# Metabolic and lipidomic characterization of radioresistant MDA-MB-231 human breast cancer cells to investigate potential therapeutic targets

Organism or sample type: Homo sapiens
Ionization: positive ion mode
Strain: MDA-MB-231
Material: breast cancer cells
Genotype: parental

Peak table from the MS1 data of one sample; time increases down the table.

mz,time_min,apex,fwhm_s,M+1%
744.4,0.52,1.8e4,7,-
718.8,0.52,1.7e4,1,-
1042.4,0.52,1.7e4,3,-
537.0,0.52,1.6e4,2,-
800.0,0.52,3.0e4,3,-
706.4,0.52,2.5e4,6,-
797.7,0.52,2.0e4,1,-
642.0,0.52,1.9e4,4,-
641.9,0.52,1.6e4,7,-
811.9,0.52,1.6e4,1,-
762.5,0.53,3.2e4,14,-
532.2,0.53,3.0e4,5,-
775.0,0.53,2.2e4,17,77
622.9,0.53,2.0e4,9,-
1054.3,0.53,1.9e4,5,-
814.7,0.53,2.6e4,3,-
831.4,0.53,2.3e4,4,80
770.5,0.53,1.9e4,2,-
640.1,0.53,1.9e4,3,-
564.7,0.53,1.8e4,3,-
833.3,0.53,1.7e4,3,-
632.7,0.53,1.7e4,8,-
1040.0,0.53,1.6e4,5,-
838.3,0.53,1.6e4,1,68
776.4,0.53,2.6e4,2,-
896.0,0.53,2.4e4,7,-
595.6,0.53,2.3e4,3,-
748.4,0.53,2.3e4,3,-
823.2,0.53,2.2e4,9,-
523.0,0.53,2.0e4,3,-
792.4,0.53,1.7e4,5,-
625.1,0.53,2.3e4,1,-
597.0,0.53,2.2e4,9,-
607.9,0.53,2.1e4,2,-
609.1,0.53,3.2e4,8,-
816.3,0.53,2.7e4,11,-
611.6,0.53,2.7e4,1,-
613.0,0.53,2.6e4,10,-
735.5,0.53,2.1e4,12,-
1106.1,0.53,2.0e4,1,-
1035.0,0.53,1.8e4,1,-
1057.3,0.53,1.7e4,2,-
797.1,0.53,1.7e4,4,-
1070.8,0.53,1.7e4,2,-
837.1,0.53,1.6e4,9,-
594.2,0.54,3.5e4,2,-
577.7,0.54,2.6e4,8,-
593.5,0.54,1.9e4,2,-
719.6,0.54,1.8e4,7,-
808.7,0.54,2.7e4,5,-
768.4,0.54,2.7e4,5,51
822.2,0.54,2.2e4,1,-
1040.5,0.54,2.0e4,3,-
815.9,0.54,1.9e4,4,-
686.9,0.54,1.7e4,2,-
533.3,0.54,1.7e4,1,-
1169.6,0.54,1.6e4,3,-
578.0,0.54,2.5e4,1,-
798.8,0.54,2.4e4,1,-
641.0,0.54,2.2e4,9,-
1042.5,0.54,2.0e4,5,59
623.5,0.54,1.8e4,11,-
1025.7,0.54,1.7e4,3,-
628.6,0.54,1.6e4,3,-
805.1,0.54,3.3e4,5,-
504.6,0.54,1.8e4,10,-
759.2,0.54,3.4e4,4,-
576.4,0.54,3.0e4,5,-
532.3,0.54,2.1e4,1,-
818.0,0.55,3.2e4,8,-
895.5,0.55,2.5e4,6,-
615.0,0.55,2.3e4,10,-
806.6,0.55,2.0e4,8,-
1072.2,0.55,1.9e4,15,-
894.7,0.55,1.8e4,3,-
598.3,0.55,1.7e4,4,-
671.1,0.55,1.6e4,8,-
508.8,0.55,2.5e4,3,-
1056.2,0.55,1.7e4,4,-
1058.4,0.55,1.7e4,2,-
783.6,0.55,2.5e4,3,-
704.2,0.55,2.1e4,4,71
595.6,0.55,2.0e4,1,-
623.0,0.55,1.7e4,16,-
775.0,0.55,2.4e4,3,-
1015.4,0.55,2.2e4,4,-
657.3,0.55,1.6e4,4,-
575.9,0.55,1.6e4,1,-
576.7,0.56,2.8e4,16,-
612.2,0.56,2.4e4,12,-
796.6,0.56,2.4e4,8,-
607.1,0.56,1.9e4,8,-
896.9,0.56,1.9e4,2,-
809.2,0.56,1.8e4,3,-
792.3,0.56,1.7e4,6,-
627.8,0.56,1.7e4,4,-
759.4,0.56,3.1e4,10,-
613.0,0.56,3.0e4,11,-
1043.5,0.56,1.7e4,2,-
791.1,0.56,1.7e4,8,-
